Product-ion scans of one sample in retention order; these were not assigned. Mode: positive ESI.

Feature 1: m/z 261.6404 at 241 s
142.9843/43
143.9943/38
149.0110/40
157.0688/38
162.0127/71
162.9406/38
236.9405/63
244.9290/100
244.9488/59
253.1489/46

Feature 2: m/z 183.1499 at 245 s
88.9522/38
97.9599/33
106.9622/64
115.9707/47
124.9723/100
133.9781/32
134.9452/65
138.9604/35
140.9794/38
174.9846/35

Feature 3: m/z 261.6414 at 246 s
108.8513/49
124.9731/47
143.9981/100
162.0118/42
173.9438/48
192.9344/49
198.9361/44
211.1654/42
224.9499/51
226.9201/48

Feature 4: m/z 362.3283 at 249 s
251.1215/35
256.2619/69
257.2638/37
257.8926/36
263.0027/33
292.8952/53
299.9217/44
300.2864/100
303.7157/33
320.8934/46

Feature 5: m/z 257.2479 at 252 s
110.1082/62
158.1276/46
183.9181/52
198.9141/49
200.9344/46
212.9201/54
214.9507/50
236.9340/100
236.9613/55
252.9390/47

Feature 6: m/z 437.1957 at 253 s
193.1055/54
250.0668/54
309.1542/50
316.8604/50
335.0538/53
359.7779/70
369.8863/55
373.8483/53
378.8644/55
437.1955/100

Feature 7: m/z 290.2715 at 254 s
128.0647/28
132.9657/25
138.1036/24
158.0775/24
174.8130/23
228.2283/100
229.2325/62
234.9443/33
272.2594/35
273.2646/25

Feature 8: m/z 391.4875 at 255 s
149.0217/38
230.0156/100
231.0157/75
232.0095/89
232.0449/27
272.1872/25
280.8791/31
323.8698/25
330.8981/29
376.9413/28

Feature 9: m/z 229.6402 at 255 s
114.0370/43
126.0961/55
127.0337/75
141.0488/92
164.9270/100
167.0308/46
176.9843/45
185.0289/48
211.0666/44
212.9258/47

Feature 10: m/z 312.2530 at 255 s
221.9616/50
256.8715/44
258.8933/41
260.8877/46
269.9180/67
276.9056/44
278.8992/36
285.1721/42
294.9179/100
296.9084/47

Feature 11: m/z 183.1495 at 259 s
97.9599/45
100.9346/36
115.9672/39
116.9330/63
118.9374/37
127.9453/36
133.9766/100
156.9690/37
156.9939/39
172.9742/42

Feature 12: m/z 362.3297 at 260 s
72.1034/49
132.1018/49
146.1172/44
172.9661/61
218.0640/45
256.2755/46
268.9216/46
300.2871/97
341.0907/51
362.3290/100

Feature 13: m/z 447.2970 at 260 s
126.0288/19
183.8761/26
213.1460/20
244.9128/19
259.1456/22
321.8927/23
323.9085/28
348.8893/20
364.4431/19
447.2916/100

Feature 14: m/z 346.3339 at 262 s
182.1838/47
212.8966/43
232.9302/55
234.0638/59
256.9127/47
264.8636/73
284.2956/99
288.3513/49
320.9018/46
346.3298/100

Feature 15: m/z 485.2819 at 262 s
133.1078/58
169.0727/44
172.1225/48
236.9543/55
239.1854/46
311.9262/44
338.2537/100
376.7531/51
412.2844/46
424.1849/59

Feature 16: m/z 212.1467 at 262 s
106.9627/44
124.9723/100
132.9862/32
156.9565/28
158.9639/26
168.9253/26
176.9834/29
186.9339/29
189.0583/34
194.9018/47

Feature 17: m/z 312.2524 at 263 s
117.9290/27
224.8813/24
258.9160/23
262.0168/25
276.9089/33
276.9465/26
278.9394/23
286.9250/24
288.8993/29
294.9163/100

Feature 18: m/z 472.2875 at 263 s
122.0751/61
133.0255/50
141.0497/100
142.0490/57
292.9465/46
306.1542/44
308.1236/49
351.2050/65
363.1620/46
470.2491/57

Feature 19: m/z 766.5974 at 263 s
184.0752/100
185.0734/32
221.1359/37
537.3325/25
563.9998/32
578.7809/26
605.2264/27
640.7984/41
733.1486/26
737.5497/26

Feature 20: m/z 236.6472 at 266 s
97.1051/41
97.9930/34
102.0929/37
109.1023/34
141.0466/37
146.0158/40
182.9362/34
185.0358/61
198.9289/100
234.9504/47

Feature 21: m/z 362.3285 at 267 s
132.1116/25
134.9431/20
146.1144/23
192.8927/23
256.2611/30
258.2887/27
300.2880/100
301.2858/23
321.1443/20
362.3315/30

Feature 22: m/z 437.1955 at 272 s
169.0780/36
320.8166/32
322.8754/36
324.3138/34
347.1942/34
350.8878/33
371.0729/33
378.8797/32
410.8917/34
437.1933/100

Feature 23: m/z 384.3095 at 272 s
184.2002/24
269.8591/32
290.8732/23
292.8951/23
299.8975/23
309.8679/25
313.1994/25
341.2274/24
358.9062/37
384.3082/100

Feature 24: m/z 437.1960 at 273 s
181.1544/19
210.9972/26
227.1235/20
274.3407/20
338.3895/27
342.1685/23
350.8766/19
373.9096/23
435.1724/23
437.1909/100

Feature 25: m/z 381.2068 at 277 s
109.0982/25
133.0986/28
142.1837/23
196.2040/100
196.2318/23
272.2563/39
273.2548/38
299.1467/24
313.9315/30
336.8907/24

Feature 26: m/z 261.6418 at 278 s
106.0855/94
130.0009/70
176.9918/85
198.9588/88
216.2355/78
222.0534/70
226.9396/100
234.9510/87
235.9562/70
236.9519/75

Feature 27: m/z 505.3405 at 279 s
107.0862/9
278.0428/10
343.9183/9
354.9231/8
359.8638/14
413.1929/11
417.3514/10
466.2415/11
502.2389/9
505.3355/100

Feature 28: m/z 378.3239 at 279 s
146.1180/30
169.9299/16
228.2313/23
271.9542/15
272.2556/100
273.0377/15
273.2606/39
316.2834/62
317.2885/18
378.3202/29

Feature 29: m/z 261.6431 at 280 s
106.0851/100
159.1096/32
194.1047/32
199.9534/30
206.1117/35
213.1059/31
226.9244/49
244.9342/50
246.8065/33
259.9667/35

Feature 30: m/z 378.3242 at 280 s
168.9825/34
174.0697/33
213.1263/36
252.0018/34
272.2588/100
273.1379/37
316.2881/49
316.8924/31
330.3920/42
378.3207/39

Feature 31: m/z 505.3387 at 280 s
230.1553/6
296.2578/6
326.6500/7
331.3834/7
337.9254/8
348.4062/7
353.4075/6
379.6819/7
503.2984/6
505.3340/100

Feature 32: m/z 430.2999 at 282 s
109.1004/54
171.1508/67
199.1531/69
213.1640/69
273.8404/55
295.1940/55
319.2502/100
320.9166/57
368.8390/58
428.3372/69

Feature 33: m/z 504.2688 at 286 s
102.0548/15
123.1409/16
203.1468/16
265.2037/15
288.9665/19
340.2800/22
420.8491/15
486.2523/22
487.2551/18
504.2616/100

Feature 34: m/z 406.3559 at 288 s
167.9652/55
174.0984/51
180.1333/50
269.9866/45
300.2924/100
344.3134/64
345.3289/47
346.8793/47
359.2455/46
377.2684/45

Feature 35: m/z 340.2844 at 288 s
171.0207/47
215.8965/45
218.0968/47
240.2264/85
251.9164/41
255.8779/41
313.2181/39
328.8752/42
329.8643/44
340.2820/100

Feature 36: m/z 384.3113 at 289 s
131.0052/15
182.1518/14
226.0967/13
236.9118/13
239.9338/15
291.9972/13
303.1787/12
331.2529/13
370.8700/15
384.3105/100

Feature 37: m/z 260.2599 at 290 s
102.0899/32
130.0553/42
198.9252/35
200.9501/42
201.0827/32
212.0067/44
216.2297/35
236.9465/41
252.9601/40
260.2572/100

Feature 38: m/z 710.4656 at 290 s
104.1085/10
176.0854/11
339.9830/12
437.1920/100
438.1917/24
438.2406/9
439.1979/8
492.8205/8
630.7925/10
637.5191/9

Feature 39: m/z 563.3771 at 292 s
104.1124/30
199.0906/29
359.2942/24
408.0500/27
416.8029/25
418.3271/27
421.2897/27
446.1865/24
491.2099/24
563.3743/100

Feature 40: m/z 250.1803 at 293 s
158.9645/34
174.9995/34
188.8394/39
192.9394/33
198.9240/45
210.9507/36
216.9385/67
217.1429/48
230.9252/42
234.9486/100

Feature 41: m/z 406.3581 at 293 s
104.1075/46
168.1145/44
263.8771/44
283.9135/46
296.2614/63
300.2877/100
307.9064/40
341.2379/55
344.3148/73
359.8521/43

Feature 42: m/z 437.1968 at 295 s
135.0053/86
158.0648/80
255.9412/89
307.1357/79
323.2254/75
343.1992/89
352.9097/100
361.2836/79
368.8851/82
390.8659/86

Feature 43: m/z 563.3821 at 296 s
104.1083/8
205.0960/8
292.8982/7
296.2607/8
345.1031/9
358.8869/9
405.2903/7
435.4422/7
534.9548/7
563.3761/100

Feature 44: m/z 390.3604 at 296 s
116.0764/41
146.1191/44
176.9387/27
243.8496/32
251.0833/36
284.2926/27
302.3015/41
328.2902/27
328.3214/100
359.8560/27

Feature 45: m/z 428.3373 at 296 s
135.0238/37
259.9469/32
267.9899/31
269.9176/31
310.8802/33
312.9246/30
369.9775/30
373.8631/31
382.8697/34
428.3336/100

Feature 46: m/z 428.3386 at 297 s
111.0409/24
135.0933/21
137.1422/19
150.0206/21
230.1158/21
282.8926/26
310.3687/19
344.8817/23
409.2925/25
428.3367/100

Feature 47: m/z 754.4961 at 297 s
124.9974/14
184.0702/15
227.2074/19
301.2035/15
340.2829/100
341.2799/25
502.7872/16
569.4990/18
592.7591/21
611.7509/19

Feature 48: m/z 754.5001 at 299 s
184.0795/27
204.0889/23
340.2817/100
341.2849/52
438.1891/32
450.8366/28
504.8808/25
541.0862/32
608.2430/25
617.7322/26

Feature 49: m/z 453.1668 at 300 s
158.0773/73
169.0985/56
258.1510/53
300.3106/59
341.2527/53
357.8816/61
387.1235/54
410.1900/58
417.8582/100
453.1707/57

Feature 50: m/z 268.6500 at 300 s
102.0888/38
108.0908/34
131.0033/41
135.0770/100
169.0506/40
169.9945/37
194.9115/37
219.1051/41
243.9614/43
254.9271/41

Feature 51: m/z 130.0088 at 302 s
81.2176/100
91.9617/58

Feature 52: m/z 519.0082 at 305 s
195.9405/19
296.2556/100
297.2555/43
345.0517/21
370.9120/21
420.3637/20
480.4844/20
489.8093/19
498.5073/21
517.1692/19

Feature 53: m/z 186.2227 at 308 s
88.9559/32
106.9628/33
115.9694/100
120.9513/33
122.9489/32
124.9685/32
133.9491/29
173.8047/31
173.9263/32
174.9654/31

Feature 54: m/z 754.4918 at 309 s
184.0720/15
340.2802/100
340.4048/7
341.2815/47
342.2936/10
437.1944/18
438.1887/12
438.2315/11
481.0930/6
624.7325/6

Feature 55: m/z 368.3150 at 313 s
109.1024/32
141.0479/29
191.9767/30
245.1530/28
288.8922/27
310.7649/27
311.8773/29
343.8926/28
352.3253/47
368.3120/100

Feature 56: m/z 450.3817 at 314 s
95.0873/21
142.0394/20
145.0994/22
186.1138/18
240.1064/18
289.1407/18
344.3136/100
345.3173/43
407.8818/22
450.3809/74

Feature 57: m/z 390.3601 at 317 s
132.1078/8
146.1361/7
175.9798/7
266.2769/11
284.2925/30
293.2866/8
328.3203/100
329.3220/21
372.3493/14
390.3568/51

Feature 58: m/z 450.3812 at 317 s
176.1487/17
236.8841/16
300.2902/100
301.2882/30
320.9662/17
321.9005/17
376.8190/18
385.1346/16
388.3432/29
450.3806/66

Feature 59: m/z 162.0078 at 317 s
107.0509/32
112.1229/55
131.0530/49
133.9790/100
134.9384/12
140.0339/46

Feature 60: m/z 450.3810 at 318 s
175.1576/24
184.0697/29
256.1484/29
290.1816/24
300.2928/100
329.1854/26
341.2392/59
388.3316/35
435.2223/25
450.3772/24

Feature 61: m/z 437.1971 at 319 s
140.9652/5
216.9762/5
283.8972/5
285.0680/7
303.1201/13
328.3226/5
372.3423/6
434.3792/6
435.3913/8
437.1916/100

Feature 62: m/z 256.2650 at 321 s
102.0935/44
123.0372/30
181.0662/36
185.9265/30
194.9256/28
198.9277/32
216.9342/47
234.9321/49
234.9563/30
256.2617/100

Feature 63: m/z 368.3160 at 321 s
132.8832/21
182.1893/18
188.1213/18
273.8798/21
274.9044/20
283.1537/22
310.2216/22
324.1956/22
359.2530/18
368.3109/100

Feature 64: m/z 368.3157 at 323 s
95.0893/17
129.0458/20
136.0801/17
147.0393/18
197.0280/16
210.2326/20
268.2652/21
272.2367/18
290.9005/22
368.3131/100

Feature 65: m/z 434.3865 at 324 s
119.0866/64
135.0796/69
178.0494/75
271.0992/47
303.1177/100
328.3211/59
329.3143/74
336.8696/47
340.3686/41
356.8372/43

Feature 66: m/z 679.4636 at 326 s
139.0731/22
159.1171/21
175.0525/23
368.3068/23
409.6714/23
437.1893/67
438.1821/38
616.7402/25
618.1685/22
679.4592/100

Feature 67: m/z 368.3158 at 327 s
121.1035/27
131.0046/28
149.0964/26
154.0500/27
156.0809/26
161.0094/31
179.1018/29
259.1399/29
265.9267/26
368.3139/100

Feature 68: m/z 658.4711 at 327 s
117.0967/11
244.2618/100
245.2652/29
292.8884/16
304.6906/11
311.2526/11
333.2469/14
397.1914/12
437.1893/21
482.2109/11

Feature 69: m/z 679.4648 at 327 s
115.0589/16
282.1740/17
283.0166/24
437.1897/71
438.1942/16
439.2007/16
493.8015/16
571.0690/17
620.1331/17
679.4619/100

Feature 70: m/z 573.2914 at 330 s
224.1270/46
260.0594/53
372.3076/47
400.0184/46
415.2331/44
437.2025/86
438.1941/68
488.9469/44
509.8361/44
573.2889/100

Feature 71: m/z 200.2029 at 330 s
132.0841/22
134.9435/24
138.9486/57
140.9599/55
141.9587/22
152.8131/22
156.9758/38
158.9718/75
174.9868/25
176.9775/100

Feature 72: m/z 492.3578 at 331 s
104.1070/70
122.9820/30
146.1048/34
184.0714/100
274.2879/29
285.2391/37
317.1469/31
330.2957/89
385.0563/32
431.2128/44

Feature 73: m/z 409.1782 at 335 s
113.0621/55
155.9840/56
204.7717/68
223.1872/60
255.0927/62
287.0697/56
329.8860/60
352.8953/64
377.2672/55
409.1737/100

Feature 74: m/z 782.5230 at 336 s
177.1376/5
184.0702/9
256.7793/5
331.1879/5
368.3135/100
368.4152/5
369.3149/29
370.3177/7
437.1901/39
438.1970/8

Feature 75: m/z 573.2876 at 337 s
142.9397/60
157.0939/17
242.0768/20
274.2488/15
299.1543/16
349.0389/17
349.1021/19
358.2549/16
437.1968/23
573.2818/100

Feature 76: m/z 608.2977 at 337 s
161.0978/15
437.1913/20
549.2441/15
567.2752/27
568.2741/22
569.2748/21
585.2766/100
586.2775/40
587.2808/31
604.2765/16

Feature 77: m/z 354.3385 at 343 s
102.0922/17
106.0850/45
109.1025/14
194.9063/15
211.2112/17
244.9352/14
262.0649/18
296.2885/32
337.3286/22
354.3359/100

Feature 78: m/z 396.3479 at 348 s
169.0961/13
194.1850/12
212.9984/13
224.0318/12
234.1341/12
282.2943/17
336.3288/24
343.1849/12
376.8501/14
396.3457/100

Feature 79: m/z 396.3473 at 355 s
105.0686/6
107.0904/5
262.1551/7
318.0653/6
325.1957/6
336.3235/26
337.3332/6
354.8765/6
361.3673/6
396.3426/100

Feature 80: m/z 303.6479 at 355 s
105.0727/55
111.0179/66
153.0086/57
162.9230/63
184.0699/73
225.0929/59
240.1033/100
244.2602/59
256.1707/58
260.9167/59

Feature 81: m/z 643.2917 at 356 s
171.1039/20
171.1248/22
265.0073/35
283.0179/100
288.2672/21
361.2701/30
468.0043/22
483.3733/21
499.9774/20
643.2899/36

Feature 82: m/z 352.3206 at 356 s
118.1018/100
127.0405/91
137.1028/83
182.1170/83
222.0121/80
267.1282/78
310.3199/80
318.0654/89
334.3061/82
336.3315/91

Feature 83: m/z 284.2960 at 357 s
121.0991/24
131.0022/27
136.9316/36
154.9400/42
162.9433/28
172.9533/24
213.2395/24
241.0597/24
242.9068/28
284.2934/100

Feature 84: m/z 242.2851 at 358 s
96.0673/94
105.9246/91
124.1141/83
131.9723/69
139.0426/100
157.0166/64
161.1306/70
176.9761/67
199.9900/63
232.8759/59

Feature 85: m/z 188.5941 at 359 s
92.0668/45
100.9908/47
134.9386/45
137.9752/52
140.0623/56
148.0637/59
156.0785/48
158.8990/59
165.0868/100
166.0861/56

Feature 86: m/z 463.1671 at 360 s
265.1328/47
302.1893/52
315.1176/43
325.2763/52
352.3090/59
396.1666/47
407.1062/100
425.1654/47
432.2817/48
439.3029/48

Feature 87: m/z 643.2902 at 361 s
119.0848/42
283.0188/80
357.0439/25
361.2732/40
401.2630/28
463.2209/82
464.2144/39
465.2299/38
481.2272/40
643.2838/100

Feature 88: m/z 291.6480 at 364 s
112.9891/6
136.9308/4
183.1145/5
184.0744/4
240.1009/5
249.1840/100
250.1874/24
251.1221/4
251.1946/4
258.0402/4

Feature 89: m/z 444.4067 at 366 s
104.1078/15
132.1018/27
233.0673/13
338.3409/65
339.3380/15
380.3507/60
381.3555/18
382.3675/91
442.3842/47
444.4019/100

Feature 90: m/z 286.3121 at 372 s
104.1105/100
112.9923/94
122.0132/55
143.0842/50
152.0420/54
154.9424/77
162.9424/52
184.0724/81
213.0070/52
253.9344/55

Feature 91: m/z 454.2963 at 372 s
131.0871/40
175.1549/40
267.1507/41
276.1688/77
313.2703/100
314.8418/42
324.2242/38
352.3610/54
396.3235/39
405.1569/67

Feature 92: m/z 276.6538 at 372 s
97.1032/55
133.0999/48
149.0197/68
162.9453/52
182.9390/57
190.0963/49
210.9644/62
229.9740/48
234.9500/100
235.1668/62

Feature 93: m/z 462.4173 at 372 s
162.0558/22
176.9878/49
228.9888/24
295.3407/22
352.3181/51
356.3492/96
357.3530/26
393.2923/22
400.3807/43
462.4142/100

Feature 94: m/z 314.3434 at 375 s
113.0030/30
133.1080/37
149.0205/30
159.1146/29
233.9027/29
240.2646/69
258.2804/55
259.2812/49
296.3571/33
314.3438/100

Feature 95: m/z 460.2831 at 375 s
104.1085/20
176.9931/53
195.0067/22
356.3508/100
356.3938/19
357.3534/40
400.3755/49
401.3817/23
417.2394/42
418.2359/20

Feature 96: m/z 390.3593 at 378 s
104.0761/52
104.9993/54
184.0701/45
256.2627/71
269.1802/47
277.1484/48
298.3100/100
319.9020/72
361.3033/54
368.3504/48

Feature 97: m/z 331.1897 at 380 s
106.0871/75
136.9350/74
160.9839/79
231.2451/64
233.0729/66
268.2964/86
299.3154/72
311.3135/100
312.3243/68
315.9366/74

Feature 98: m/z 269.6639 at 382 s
114.0307/74
154.9400/68
174.9525/67
180.9539/100
201.0010/67
212.2358/70
219.0202/67
228.9800/70
246.9846/67
258.0685/76

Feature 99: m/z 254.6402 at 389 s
129.0550/65
134.9410/68
135.1190/72
178.9318/71
191.1430/61
202.8950/66
217.0850/63
234.9375/100
245.0632/82
252.9565/75

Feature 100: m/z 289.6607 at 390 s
112.9921/43
136.9302/100
149.0165/59
184.0661/61
214.9364/45
219.9546/51
228.9794/45
254.9883/40
256.0025/43
258.0432/40

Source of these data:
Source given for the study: Bryozoan and Tunicates
Mass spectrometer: maXis
Preparation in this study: Invertebrate extracts analysed by UPLC-MS/MS on a maXis instrument.
Study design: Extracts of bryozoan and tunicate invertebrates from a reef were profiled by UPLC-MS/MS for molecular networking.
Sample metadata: material: invertebrate extract (bryozoan or tunicate); method: UPLC-MS/MS, maXis
Title: Moorea Reef Invertebrate Interactions UPLC MS/MS
